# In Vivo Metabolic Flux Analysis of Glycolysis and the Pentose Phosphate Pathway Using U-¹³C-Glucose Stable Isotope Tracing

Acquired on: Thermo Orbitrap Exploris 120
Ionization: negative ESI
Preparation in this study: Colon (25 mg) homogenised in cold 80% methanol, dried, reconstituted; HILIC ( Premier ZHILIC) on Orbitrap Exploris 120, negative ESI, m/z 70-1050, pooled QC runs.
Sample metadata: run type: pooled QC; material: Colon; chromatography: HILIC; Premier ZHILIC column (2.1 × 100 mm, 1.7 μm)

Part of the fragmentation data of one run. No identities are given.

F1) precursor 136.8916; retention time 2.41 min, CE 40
136.892 (100), 99.926 (3), 93.046 (80), 80.965 (3), 79.957 (5), 66.035 (3)

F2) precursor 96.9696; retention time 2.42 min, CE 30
96.970 (64), 78.959 (100)

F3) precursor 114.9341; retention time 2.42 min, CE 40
114.934 (100), 99.926 (9), 97.931 (23), 84.939 (7), 59.014 (3)

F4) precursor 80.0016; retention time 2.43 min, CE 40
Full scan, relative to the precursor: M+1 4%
80.002 (100), 75.570 (18)

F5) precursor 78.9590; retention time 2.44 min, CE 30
78.959 (100), 58.713 (27)

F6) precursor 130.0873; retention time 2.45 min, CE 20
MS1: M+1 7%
130.128 (1), 130.113 (1), 130.108 (1), 130.087 (100), 130.067 (1), 130.062 (1), 130.055 (1)

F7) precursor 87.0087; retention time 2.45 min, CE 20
87.009 (100), 81.950 (8)

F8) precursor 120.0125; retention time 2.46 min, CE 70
93.021 (100), 79.957 (3), 66.010 (24), 63.962 (21)

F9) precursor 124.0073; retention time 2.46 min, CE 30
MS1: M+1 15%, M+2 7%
124.007 (100), 79.957 (34), 56.028 (4)

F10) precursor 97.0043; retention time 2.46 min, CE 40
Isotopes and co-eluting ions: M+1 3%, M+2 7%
97.004 (100), 81.953 (1), 78.959 (7)

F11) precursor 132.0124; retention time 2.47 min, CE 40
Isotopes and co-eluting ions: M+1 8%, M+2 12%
132.013 (100), 80.884 (25)

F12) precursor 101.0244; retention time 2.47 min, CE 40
101.061 (33), 100.961 (17), 100.946 (42), 100.934 (100), 100.926 (17), 99.926 (7)

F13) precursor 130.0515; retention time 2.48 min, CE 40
130.054 (90), 84.082 (100)

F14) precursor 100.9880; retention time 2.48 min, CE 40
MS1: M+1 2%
56.998 (100), 55.019 (89)

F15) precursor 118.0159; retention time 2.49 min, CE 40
118.016 (71), 100.926 (100), 90.010 (24), 66.010 (5)

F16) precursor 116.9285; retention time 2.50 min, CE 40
100.926 (100), 90.010 (7), 77.944 (3), 66.990 (3)

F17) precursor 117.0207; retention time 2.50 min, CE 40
117.021 (14), 99.926 (100)

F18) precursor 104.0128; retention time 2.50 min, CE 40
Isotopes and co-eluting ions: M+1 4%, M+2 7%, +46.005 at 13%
104.013 (100), 87.594 (6), 61.895 (6)

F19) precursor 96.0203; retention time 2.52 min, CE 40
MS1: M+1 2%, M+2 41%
96.020 (100), 85.057 (3), 67.058 (3)

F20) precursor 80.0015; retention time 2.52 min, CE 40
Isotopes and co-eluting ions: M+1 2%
80.002 (100), 71.213 (2), 53.135 (3)

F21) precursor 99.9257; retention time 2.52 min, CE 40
99.926 (100), 98.042 (4), 68.994 (4), 64.261 (3), 60.193 (5)

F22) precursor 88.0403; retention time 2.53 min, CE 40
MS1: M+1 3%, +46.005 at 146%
88.040 (100), 56.547 (3)

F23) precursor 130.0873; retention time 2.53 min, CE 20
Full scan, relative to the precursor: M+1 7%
130.128 (1), 130.113 (1), 130.087 (100), 130.061 (1), 130.055 (1)

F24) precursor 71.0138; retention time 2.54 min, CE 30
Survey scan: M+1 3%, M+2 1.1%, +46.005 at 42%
71.014 (100), 63.351 (3)

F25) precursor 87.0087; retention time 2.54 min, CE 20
87.009 (100), 69.908 (13)

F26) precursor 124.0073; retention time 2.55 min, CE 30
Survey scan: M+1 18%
124.007 (100), 88.098 (9), 79.957 (43)

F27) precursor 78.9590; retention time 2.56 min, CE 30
78.959 (100), 67.967 (23), 62.455 (25), 56.813 (24)

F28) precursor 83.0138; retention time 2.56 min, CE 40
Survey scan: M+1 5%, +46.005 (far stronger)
83.014 (100), 55.019 (73)

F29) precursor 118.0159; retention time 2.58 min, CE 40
118.016 (100), 100.926 (89), 95.002 (4), 90.010 (37), 66.010 (10)

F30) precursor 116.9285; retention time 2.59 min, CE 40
100.926 (100), 90.010 (16), 56.685 (5), 52.099 (5), 50.580 (4)
